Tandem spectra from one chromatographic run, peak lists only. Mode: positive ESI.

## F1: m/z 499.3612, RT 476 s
m/z, abundance %
111.0797, 2
121.0635, 2
155.0607, 2
159.9637, 1
165.1285, 1
181.0126, 1
185.1297, 1
245.0751, 1
253.0935, 1
254.1336, 1
297.2416, 1
306.1786, 2
323.2153, 1
375.2077, 1
381.2751, 15
382.2773, 6
383.2798, 2
395.2880, 1
413.3001, 2
423.2894, 5
426.2435, 1
439.3305, 2
441.3647, 3
480.4362, 1
484.2873, 2
497.2807, 2
497.3613, 18
499.3603, 100

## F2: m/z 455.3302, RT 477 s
m/z, abundance %
107.0904, 4
115.1106, 22
117.0908, 18
137.0965, 2
143.1039, 3
149.1281, 3
153.0500, 2
173.1155, 2
173.1536, 16
174.1510, 2
175.1340, 7
181.1223, 2
188.0144, 2
214.1582, 2
231.1939, 5
233.1726, 4
240.1611, 2
248.2377, 3
296.1759, 2
307.2350, 2
314.2647, 2
371.2367, 4
395.3812, 3
405.3216, 2
445.3163, 2
453.2749, 2
453.3446, 9
455.3341, 100

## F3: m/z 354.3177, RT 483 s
m/z, abundance %
99.0414, 19
113.0616, 14
121.0987, 13
125.1266, 12
135.0878, 12
147.1155, 8
163.1475, 7
177.1358, 18
183.1622, 25
205.1229, 20
223.2084, 21
276.0550, 12
278.2188, 19
289.2141, 10
289.2491, 16
295.2849, 17
307.2633, 15
313.2903, 32
314.1278, 13
314.2960, 12
331.3028, 100
332.2993, 9
332.8836, 9
334.0034, 4
334.7111, 4
354.3183, 42

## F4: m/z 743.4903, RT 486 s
m/z, abundance %
97.0602, 5
117.0937, 7
141.0909, 6
151.0530, 6
173.0946, 6
180.0626, 6
204.1210, 6
218.1227, 5
229.0339, 6
249.0165, 5
256.1783, 8
305.1701, 8
329.1617, 4
335.1794, 5
349.1573, 6
362.2231, 4
373.2231, 5
415.2699, 5
432.2742, 4
445.2521, 5
449.3109, 4
459.2093, 5
470.2652, 7
499.2675, 4
526.4396, 5
624.4219, 5
671.4995, 5
743.4922, 100

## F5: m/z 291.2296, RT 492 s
m/z, abundance %
171.0121, 27
185.1143, 22
205.0981, 15
223.1777, 23
233.1187, 24
291.2328, 100

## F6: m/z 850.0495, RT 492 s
m/z, abundance %
125.0768, 5
177.0900, 6
209.1481, 5
215.1428, 8
249.2515, 7
285.2309, 6
286.0063, 5
309.1273, 5
339.9456, 9
365.1710, 6
431.9561, 11
451.9540, 7
455.2741, 5
464.3140, 5
527.3855, 5
543.9494, 8
544.3679, 5
563.9726, 12
655.9758, 5
675.9761, 5
808.0004, 100
809.0013, 14
809.0282, 13
817.5446, 5
846.5284, 5
847.5492, 7
847.6146, 9
850.0539, 35

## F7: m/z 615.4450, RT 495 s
m/z, abundance %
117.0908, 8
123.0785, 10
157.0481, 9
181.0816, 9
181.1235, 9
200.1016, 9
217.1409, 11
217.1885, 11
223.0680, 10
251.1276, 9
255.0946, 9
293.1820, 10
298.1127, 10
319.1888, 13
322.1915, 9
325.2069, 9
329.2432, 24
359.2009, 13
393.1995, 13
403.1965, 11
432.3272, 9
448.3853, 9
487.3205, 9
578.5133, 17
584.4474, 9
613.4036, 16
613.4360, 32
615.4393, 100

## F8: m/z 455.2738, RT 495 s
m/z, abundance %
137.0931, 19
166.1034, 18
176.0289, 15
180.0789, 10
189.1252, 13
189.1643, 22
191.1845, 22
233.1735, 14
239.1230, 10
243.2177, 10
254.0975, 15
265.2481, 13
268.2277, 12
284.9637, 15
295.3047, 13
297.2702, 17
336.7286, 5
391.3173, 6
396.2703, 10
397.1831, 19
414.2648, 16
423.1538, 10
425.1859, 10
433.1425, 6
437.3354, 15
453.3694, 10
455.2691, 100

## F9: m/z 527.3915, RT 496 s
m/z, abundance %
100.1118, 4
151.1434, 3
155.1088, 2
177.0938, 3
191.1032, 3
191.1762, 3
205.0862, 3
225.1441, 2
227.2035, 5
236.1178, 2
239.1235, 3
255.1239, 4
269.1736, 2
270.2766, 2
283.2270, 2
283.2589, 3
320.1952, 2
329.2424, 3
337.1919, 2
377.2742, 3
385.3190, 4
400.2762, 3
477.3285, 4
490.4595, 3
524.3349, 8
524.8631, 4
525.3679, 11
527.3940, 100

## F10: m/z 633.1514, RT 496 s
m/z, abundance %
97.1044, 5
117.0906, 6
157.1232, 4
175.1457, 5
186.1404, 5
191.1213, 5
196.1326, 4
203.1785, 4
214.1101, 4
224.0551, 4
225.0603, 10
233.1247, 8
249.0840, 5
270.9763, 5
292.1558, 4
300.0870, 4
304.1974, 4
357.0674, 7
358.0811, 6
361.0250, 5
371.0997, 5
373.1017, 5
375.0620, 4
375.0946, 5
505.3507, 4
631.4196, 10
631.4852, 7
633.1479, 100

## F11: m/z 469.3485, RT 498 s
m/z, abundance %
137.1302, 9
179.1091, 11
201.1634, 4
234.1539, 8
240.1419, 4
282.1051, 6
293.1919, 7
297.2623, 2
327.1843, 12
363.3266, 12
366.2305, 5
371.1472, 6
385.2609, 6
409.3440, 7
409.3680, 5
413.3562, 4
422.3438, 9
426.2462, 5
449.3503, 2
449.4290, 6
450.3789, 5
467.2248, 7
467.2596, 6
467.3130, 10
467.3749, 4
469.3515, 100

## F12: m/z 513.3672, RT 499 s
m/z, abundance %
81.0312, 16
115.0787, 9
115.1106, 61
116.1162, 11
117.0916, 33
173.1527, 100
174.1561, 7
175.1337, 36
176.1380, 9
185.1321, 5
189.1498, 7
231.1930, 14
232.1998, 11
233.1776, 21
234.1768, 5
251.1877, 5
257.2485, 7
289.2422, 12
291.2133, 10
307.2449, 6
311.2180, 5
369.2590, 5
371.2359, 9
372.2428, 7
429.2812, 9
443.2873, 5
488.3275, 6
501.3459, 6

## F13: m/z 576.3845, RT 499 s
m/z, abundance %
97.1006, 20
99.0412, 15
123.0773, 13
129.0905, 11
139.1509, 14
145.0486, 17
159.1177, 12
164.1182, 13
169.0913, 15
201.1651, 13
205.1220, 15
245.1584, 18
245.2359, 14
255.1155, 14
265.1555, 13
269.0790, 13
276.1613, 13
293.1242, 12
307.1833, 16
335.2106, 16
341.3374, 14
407.2992, 12
439.2874, 18
558.4310, 12
573.4151, 25
574.3791, 30
574.4264, 21
576.3813, 100

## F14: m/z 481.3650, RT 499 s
m/z, abundance %
109.0720, 9
137.1003, 8
175.1444, 5
179.0965, 6
181.1212, 6
193.1075, 7
197.1178, 7
207.1100, 6
233.1539, 9
253.1533, 7
255.2226, 7
282.2750, 7
285.1844, 6
293.0646, 8
293.7243, 5
305.2512, 7
307.2576, 7
311.2189, 4
327.2096, 7
339.1413, 4
391.2508, 4
418.3311, 5
453.3131, 4
463.3451, 10
466.4059, 6
477.1653, 4
479.3535, 7
481.3651, 100

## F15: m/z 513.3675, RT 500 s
m/z, abundance %
81.0268, 4
99.0788, 4
115.1109, 34
116.1138, 6
117.0909, 27
173.1524, 100
174.1570, 9
175.1341, 15
176.1355, 3
191.1649, 3
214.1537, 10
231.1938, 23
232.2000, 4
233.1753, 19
234.1792, 6
247.1874, 3
249.2028, 4
289.2403, 6
311.2192, 7
312.2178, 4
319.2409, 3
369.2594, 4
371.2362, 7
387.2753, 3
427.3015, 3
445.3071, 3
485.3497, 5
487.3177, 5

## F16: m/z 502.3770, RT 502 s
m/z, abundance %
87.0424, 6
99.0830, 6
101.0964, 12
115.0737, 22
115.1118, 53
116.0663, 6
116.1146, 5
117.0912, 100
118.0923, 7
159.1105, 5
173.1166, 17
173.1517, 45
175.1320, 61
176.1393, 15
189.1429, 6
233.1730, 36
234.1726, 13
271.1952, 6
338.1736, 5
349.2596, 11
367.2673, 9
397.2346, 5
407.3135, 6
408.2866, 6
443.3669, 6
485.4077, 5
499.3792, 6
500.3909, 6

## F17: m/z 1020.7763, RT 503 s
m/z, abundance %
101.0901, 9
111.0847, 11
115.1120, 52
118.0939, 9
157.1042, 18
171.1065, 12
173.1515, 100
174.1542, 14
207.1046, 11
227.1485, 12
233.1824, 9
234.1780, 10
323.0748, 9
353.1787, 11
379.1585, 11
435.2599, 18
491.3297, 9
560.5129, 9
589.4427, 15
591.3919, 11
650.4880, 13
662.4846, 9
675.4686, 11
734.4179, 10
734.4709, 11
1017.6592, 15
1017.7240, 9
1020.7745, 61

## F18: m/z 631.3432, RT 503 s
m/z, abundance %
87.0424, 16
125.0972, 8
167.1026, 7
169.0948, 9
175.1308, 9
233.1773, 9
261.1513, 8
261.1773, 14
266.1410, 7
275.2021, 9
281.1488, 7
288.0812, 8
305.1638, 11
319.2109, 8
329.2660, 7
332.2743, 8
335.2217, 10
337.2273, 9
349.2401, 7
391.2170, 8
415.2246, 10
511.4026, 10
551.3868, 9
553.5083, 8
628.5271, 9
629.4041, 9
629.4735, 17
631.3438, 100

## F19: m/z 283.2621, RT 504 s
m/z, abundance %
83.0895, 9
91.0571, 19
95.0814, 14
97.0989, 19
100.0747, 11
111.1137, 27
121.0991, 23
135.1153, 30
164.1613, 14
177.1579, 5
178.1687, 13
198.2319, 5
212.8909, 12
219.2071, 16
220.2183, 8
227.1995, 12
237.2133, 33
238.2345, 21
242.2825, 12
247.0963, 9
249.0628, 3
251.2401, 23
252.2316, 3
261.2370, 10
283.2593, 100

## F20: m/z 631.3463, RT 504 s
m/z, abundance %
87.0410, 8
101.0585, 8
159.1167, 11
171.1224, 11
173.1518, 8
193.1289, 10
225.0436, 8
237.1167, 11
265.1018, 21
310.1251, 9
317.2141, 11
321.2427, 10
336.2092, 9
349.1625, 8
359.0295, 9
359.1571, 11
373.1798, 12
376.1856, 11
389.3178, 8
467.2274, 10
511.4008, 15
539.3043, 9
610.4862, 8
629.4086, 19
629.4393, 13
629.4742, 8
629.5135, 12
631.3382, 100

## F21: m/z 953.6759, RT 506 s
m/z, abundance %
142.0992, 19
154.0586, 14
165.1174, 19
167.1059, 23
183.0684, 21
195.1034, 19
197.0897, 18
204.1246, 16
225.1463, 14
227.1619, 14
233.1156, 16
235.1380, 15
238.1539, 17
323.0313, 14
329.2052, 14
337.1872, 14
404.1959, 18
469.2864, 18
489.3501, 36
490.3268, 14
490.3651, 34
492.3704, 15
537.3975, 19
807.4933, 14
950.6234, 24
951.6003, 19
951.6696, 62
953.6721, 100

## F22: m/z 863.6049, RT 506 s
m/z, abundance %
111.1121, 6
115.0766, 5
123.1156, 7
157.1217, 7
181.0837, 6
217.1183, 8
234.1219, 6
237.1073, 7
263.1277, 5
275.1564, 5
288.2117, 6
297.3183, 5
307.1762, 6
314.1800, 7
387.2126, 6
397.1851, 6
403.2167, 9
447.2957, 6
469.2836, 14
470.2938, 6
567.3863, 5
705.5084, 6
860.6619, 19
860.7171, 8
861.1678, 6
861.5608, 9
861.6633, 25
863.6011, 100

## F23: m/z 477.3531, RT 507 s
m/z, abundance %
109.0311, 9
147.1263, 12
163.1503, 9
193.1245, 11
204.1392, 10
215.0224, 7
217.1484, 9
220.1363, 9
223.0676, 7
236.2283, 3
243.1754, 10
285.0092, 6
297.2574, 7
307.1173, 13
311.2835, 5
317.8707, 3
335.1566, 7
353.1310, 10
378.2998, 11
415.3690, 4
443.3129, 8
443.3852, 4
461.3345, 4
473.9453, 4
475.3152, 9
475.3956, 17
477.3544, 100

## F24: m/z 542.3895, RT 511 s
m/z, abundance %
81.0315, 13
99.0815, 5
115.1118, 75
117.0904, 57
118.0959, 8
173.1529, 100
174.1569, 16
175.1323, 45
185.1341, 15
214.1574, 16
231.1956, 31
232.1973, 6
233.1734, 37
234.1784, 6
243.1770, 10
249.2042, 10
251.1873, 6
289.2363, 13
291.2158, 13
349.2563, 7
369.2575, 7
371.2408, 10
387.2770, 5
427.3007, 8
429.2821, 12
445.3044, 6
485.3404, 6
487.3250, 8

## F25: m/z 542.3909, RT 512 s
m/z, abundance %
81.0314, 20
101.0961, 11
115.0750, 7
115.1117, 84
116.1148, 9
117.0914, 53
173.1530, 100
174.1558, 18
175.1324, 37
185.1333, 8
214.1553, 18
231.1937, 27
233.1761, 26
243.1761, 13
249.2080, 7
255.1578, 6
272.1953, 10
289.2364, 10
291.2138, 12
311.2154, 7
347.2789, 6
349.2574, 8
369.2629, 9
371.2388, 14
387.2729, 8
429.2835, 10
445.3095, 6
503.3612, 6

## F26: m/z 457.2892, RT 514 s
m/z, abundance %
109.0990, 14
125.0954, 10
163.0698, 7
171.1170, 11
234.2014, 9
261.1626, 10
268.1188, 6
271.1065, 7
323.2893, 15
397.2107, 12
413.3553, 9
437.2989, 8
438.4454, 9
439.3486, 9
454.1128, 3
455.2234, 6
455.3665, 9
457.2911, 100

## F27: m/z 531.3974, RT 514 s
m/z, abundance %
87.0421, 9
99.0807, 6
101.0964, 17
115.1112, 43
116.1141, 13
117.0898, 100
118.0960, 12
135.1047, 8
139.0739, 7
143.1031, 9
159.1394, 6
163.1145, 7
173.1538, 57
174.1541, 13
175.1315, 57
181.0780, 5
203.0456, 6
210.1235, 8
231.1961, 9
233.1730, 49
275.1914, 6
285.2431, 6
291.2152, 27
329.1644, 6
343.0932, 6
367.2708, 9
529.3865, 11
531.3989, 12

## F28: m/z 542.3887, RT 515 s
m/z, abundance %
81.0314, 8
101.0960, 7
115.1102, 68
117.0898, 72
117.1197, 7
118.0923, 8
173.1542, 100
174.1557, 7
175.1334, 48
176.1381, 10
214.1497, 6
231.1954, 39
233.1755, 43
234.1811, 10
243.1732, 6
249.2071, 6
271.2710, 5
273.1665, 9
289.2372, 18
291.2219, 15
314.1985, 6
369.2504, 8
371.2403, 11
388.2729, 10
429.2801, 12
485.3415, 12
503.3598, 7
540.4976, 7

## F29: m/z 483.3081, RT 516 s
m/z, abundance %
95.0854, 8
169.0460, 3
173.1465, 2
175.1047, 3
179.1010, 2
180.1381, 3
184.1628, 3
191.1027, 2
193.1553, 3
217.1580, 2
239.0901, 4
251.1226, 3
253.2141, 3
267.1602, 3
267.2482, 3
280.1428, 3
293.1666, 2
299.2032, 3
337.1729, 5
358.3537, 3
393.2555, 3
447.3825, 2
467.4041, 3
481.1540, 5
481.2448, 3
481.2719, 4
481.3661, 10
483.3032, 100

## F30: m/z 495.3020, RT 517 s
m/z, abundance %
97.0584, 18
98.9844, 18
105.0640, 11
111.0401, 14
177.1185, 12
191.1163, 13
198.1106, 10
205.1553, 13
211.1290, 11
223.0598, 14
227.1652, 10
239.1618, 12
247.2379, 9
268.1142, 10
277.2113, 12
279.1207, 11
297.2055, 13
307.0551, 13
308.1523, 14
357.2690, 10
376.1603, 12
386.3371, 11
470.3718, 9
476.4018, 12
492.3751, 24
493.3583, 16
493.4026, 18
495.3034, 100

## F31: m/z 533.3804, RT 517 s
m/z, abundance %
87.0494, 20
115.1138, 33
121.0977, 30
125.0969, 12
152.1347, 11
173.1503, 14
175.1328, 12
223.1290, 14
261.1108, 15
263.2369, 14
273.1815, 21
278.2640, 14
279.2516, 33
280.2604, 30
282.2727, 25
283.2286, 12
285.2534, 14
291.1946, 20
296.2499, 15
297.2600, 12
298.2751, 27
469.3091, 15
516.4789, 19
530.3767, 12
531.3167, 14
531.3614, 19
531.4123, 22
533.3790, 100

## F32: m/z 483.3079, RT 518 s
m/z, abundance %
95.0440, 3
109.1039, 5
111.0435, 4
122.1038, 4
143.1114, 4
157.0880, 4
161.1469, 3
163.1462, 7
165.1289, 7
197.1154, 4
211.1847, 3
229.1564, 4
236.2034, 3
239.1819, 4
260.2393, 4
262.9839, 3
322.2473, 3
349.1933, 3
355.2728, 3
386.3273, 4
409.2138, 4
425.2298, 3
427.2795, 4
480.4014, 7
481.2579, 7
481.3690, 8
481.4085, 9
483.3075, 100

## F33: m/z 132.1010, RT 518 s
m/z, abundance %
86.0957, 27
121.9653, 36
122.9695, 14
123.9688, 14
132.0995, 100

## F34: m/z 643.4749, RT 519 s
m/z, abundance %
95.0891, 3
117.0924, 2
155.1131, 2
171.1029, 2
179.0742, 2
179.1082, 2
183.1477, 3
211.1319, 3
227.2008, 3
229.2081, 2
251.0869, 2
251.1684, 2
277.2175, 2
282.1931, 2
315.1647, 2
329.1592, 2
381.1215, 2
403.3529, 2
407.3013, 2
427.3464, 5
428.3631, 3
439.3576, 2
471.3219, 2
483.3070, 2
604.3025, 2
607.3380, 2
641.4625, 8
643.4730, 100

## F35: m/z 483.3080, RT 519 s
m/z, abundance %
97.0987, 4
121.1032, 5
125.0926, 4
153.0953, 5
156.1077, 4
187.1441, 4
193.1911, 4
195.0599, 3
210.1591, 4
217.1446, 4
221.1868, 5
222.1578, 4
237.1065, 4
282.2521, 4
283.2679, 5
287.1982, 4
307.2617, 4
365.1875, 4
368.1200, 3
425.2238, 3
431.2889, 5
444.2755, 4
463.4106, 3
481.1978, 4
481.2422, 7
481.2718, 5
481.3753, 13
483.3092, 100

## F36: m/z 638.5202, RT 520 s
m/z, abundance %
109.1010, 33
117.0686, 23
129.0946, 19
159.1310, 32
167.1070, 28
171.1374, 22
175.1387, 17
194.1585, 22
198.0458, 19
203.1805, 18
209.1150, 20
212.1001, 22
221.1341, 24
227.1976, 100
228.1920, 18
255.2341, 19
256.0905, 19
293.2304, 18
295.2292, 30
322.2196, 21
345.2233, 24
354.2164, 17
412.3656, 20
423.3235, 18
493.3881, 23
635.4794, 49
636.4860, 19
638.5264, 29

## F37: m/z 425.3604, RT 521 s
m/z, abundance %
163.1476, 21
165.0948, 20
173.1335, 15
213.1138, 8
215.1602, 12
226.2083, 18
237.1049, 27
253.1377, 15
255.0836, 14
268.2625, 9
269.1058, 17
272.7029, 3
284.2376, 11
303.2619, 12
313.2868, 11
335.1962, 20
339.3400, 12
340.3065, 14
341.2825, 16
387.3268, 10
406.2174, 11
407.3584, 18
423.2007, 20
423.3483, 13
423.4602, 6
425.3559, 100

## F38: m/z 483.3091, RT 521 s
m/z, abundance %
109.0979, 48
157.0906, 50
159.1175, 49
177.0835, 42
179.1084, 40
184.8912, 25
195.0997, 56
207.0952, 47
210.0862, 28
225.1076, 38
237.1108, 50
239.2345, 33
243.1871, 35
245.1092, 49
267.1552, 25
279.1571, 54
329.2513, 31
330.1756, 38
352.1606, 30
375.2430, 24
376.2733, 50
414.3586, 25
438.4368, 32
451.3983, 72
481.2514, 50
481.2978, 58
481.3790, 43
483.3019, 100

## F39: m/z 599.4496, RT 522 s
m/z, abundance %
100.0831, 2
115.1114, 6
145.0961, 2
173.1519, 15
197.0191, 3
214.1585, 2
228.2048, 3
233.1737, 3
243.1794, 2
250.2464, 2
256.1914, 3
275.1764, 2
293.1418, 2
298.2697, 2
301.7281, 2
349.2004, 2
355.1341, 2
386.1826, 2
400.2986, 2
442.8600, 2
487.3326, 2
516.2955, 2
543.4026, 2
580.5408, 2
582.3854, 2
591.9610, 2
597.4280, 4
599.4484, 100

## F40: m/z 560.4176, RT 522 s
m/z, abundance %
97.0991, 3
99.0808, 8
101.0934, 8
115.0730, 13
115.1109, 64
116.1146, 7
117.0904, 100
118.0915, 13
135.0973, 3
167.1171, 2
173.1525, 90
174.1545, 12
175.1326, 60
176.1394, 8
231.1909, 6
233.1738, 40
234.1765, 5
237.2247, 2
251.1798, 3
289.1671, 3
291.2166, 19
292.2150, 3
349.2584, 11
367.2723, 2
407.2943, 4
465.3387, 4
483.3505, 3
558.4989, 3

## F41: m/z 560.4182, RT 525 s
m/z, abundance %
97.1016, 6
99.0802, 13
101.0959, 7
115.0745, 8
115.1106, 66
116.1168, 3
117.0906, 100
118.0941, 4
135.1016, 3
173.1515, 77
174.1564, 11
175.1327, 87
176.1420, 10
203.1003, 3
231.1923, 10
232.1943, 3
233.1738, 52
234.1786, 9
291.2148, 25
292.2135, 4
349.2550, 8
367.2659, 4
407.2964, 6
465.3410, 4
525.4160, 3
541.3891, 6
557.4359, 4
560.4122, 5

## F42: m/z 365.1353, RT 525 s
m/z, abundance %
101.0577, 15
109.0611, 18
123.1156, 11
127.9757, 4
137.0907, 10
155.0734, 18
163.0726, 12
164.0786, 11
175.1155, 11
181.1558, 8
193.1173, 8
209.0747, 4
237.1103, 12
255.2148, 8
256.2726, 9
261.1780, 12
263.1940, 12
303.1883, 6
310.3015, 15
323.2390, 8
345.2371, 10
363.1425, 11
363.2112, 10
365.1304, 100

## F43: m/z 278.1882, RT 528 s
m/z, abundance %
109.0694, 16
129.0679, 27
163.0743, 4
165.1297, 22
209.1431, 25
211.0879, 17
221.1618, 23
254.0757, 23
260.0554, 19
261.2246, 19
278.1842, 100

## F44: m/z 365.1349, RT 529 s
m/z, abundance %
119.0826, 7
124.8822, 2
137.1284, 7
155.1731, 9
169.1153, 6
209.0791, 10
228.0476, 6
243.0998, 2
305.1342, 6
307.1539, 6
311.2302, 9
321.3174, 8
363.0731, 6
363.1654, 7
363.1986, 5
365.1334, 100

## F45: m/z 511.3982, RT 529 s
m/z, abundance %
95.0572, 4
133.0840, 5
135.1191, 5
147.1172, 5
157.0987, 5
174.1549, 5
192.1815, 4
193.1272, 5
211.1299, 4
224.2331, 4
226.2140, 7
236.2365, 5
238.2523, 5
239.1290, 5
250.2495, 5
251.2572, 6
260.1870, 5
287.0913, 4
325.2323, 4
353.2625, 6
475.2892, 5
476.4669, 5
490.4838, 4
494.4430, 7
495.4766, 5
509.2401, 7
509.3937, 6
511.3937, 100

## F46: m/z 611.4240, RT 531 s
m/z, abundance %
101.0987, 2
115.1115, 7
117.0903, 1
157.1020, 1
173.1531, 9
174.1583, 2
175.1351, 2
185.1362, 1
214.1550, 4
231.1902, 3
233.1754, 2
234.1782, 2
243.1758, 4
272.1964, 3
347.2801, 1
387.2338, 1
429.2839, 2
485.3507, 1
545.3760, 1
563.4044, 1
564.3816, 1
608.4359, 1
608.9500, 3
609.4512, 4
609.5032, 1
611.4252, 100

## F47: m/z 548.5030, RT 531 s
m/z, abundance %
87.0464, 20
118.0930, 23
135.1158, 24
169.1136, 19
185.1333, 30
266.2492, 41
276.2030, 24
278.1812, 26
282.1382, 29
293.2455, 21
296.1625, 22
296.2470, 33
296.2776, 25
297.2427, 23
298.2788, 43
323.3132, 19
324.2895, 23
330.1744, 25
365.1866, 33
371.2400, 22
385.1534, 20
403.3824, 35
525.9327, 19
530.4896, 22
531.4932, 30
545.3942, 36
546.4713, 23
548.5035, 100

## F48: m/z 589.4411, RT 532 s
m/z, abundance %
99.0800, 6
101.0963, 8
115.0750, 10
115.1117, 54
116.1148, 9
117.0910, 100
118.0948, 5
159.1357, 3
173.1534, 85
174.1601, 5
175.1315, 64
176.1364, 13
231.1590, 3
231.2015, 8
233.1749, 78
234.1794, 7
251.1854, 4
291.2134, 18
292.2176, 8
329.1523, 3
349.2593, 5
350.2609, 3
367.2678, 4
407.2977, 10
465.3422, 5
523.3866, 4
587.4362, 5
589.4443, 4

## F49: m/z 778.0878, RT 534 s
m/z, abundance %
115.0799, 7
167.1021, 10
175.1430, 9
233.1702, 15
246.9273, 8
249.0205, 8
269.2387, 7
273.2433, 8
279.1447, 7
311.2926, 8
317.9358, 8
318.9233, 10
337.9451, 8
338.9438, 9
356.1512, 8
429.9494, 18
449.9673, 12
461.2870, 10
538.1682, 8
561.9659, 7
562.0106, 13
693.9973, 100
694.9927, 24
736.0396, 54
737.0422, 13
775.5594, 17
775.6407, 9
778.0798, 49

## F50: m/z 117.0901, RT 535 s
m/z, abundance %
99.0378, 100

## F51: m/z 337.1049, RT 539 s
m/z, abundance %
81.0681, 4
100.0791, 4
117.0914, 5
177.1653, 4
183.1763, 4
186.1565, 5
196.2169, 4
221.1150, 3
237.1112, 4
266.0562, 4
277.1716, 5
283.2745, 6
303.2960, 3
308.9057, 2
321.3161, 5
335.1425, 8
335.1822, 9
335.2488, 2
337.1038, 100

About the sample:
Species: Homo sapiens
Acquired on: maXis
Study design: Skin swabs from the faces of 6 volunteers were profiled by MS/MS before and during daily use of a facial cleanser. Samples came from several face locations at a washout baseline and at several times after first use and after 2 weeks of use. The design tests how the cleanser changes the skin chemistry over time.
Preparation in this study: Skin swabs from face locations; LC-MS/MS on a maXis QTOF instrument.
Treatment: no cleanser (washout, water only)
Time: end of washout, week 4
Material: facial skin swab
Project: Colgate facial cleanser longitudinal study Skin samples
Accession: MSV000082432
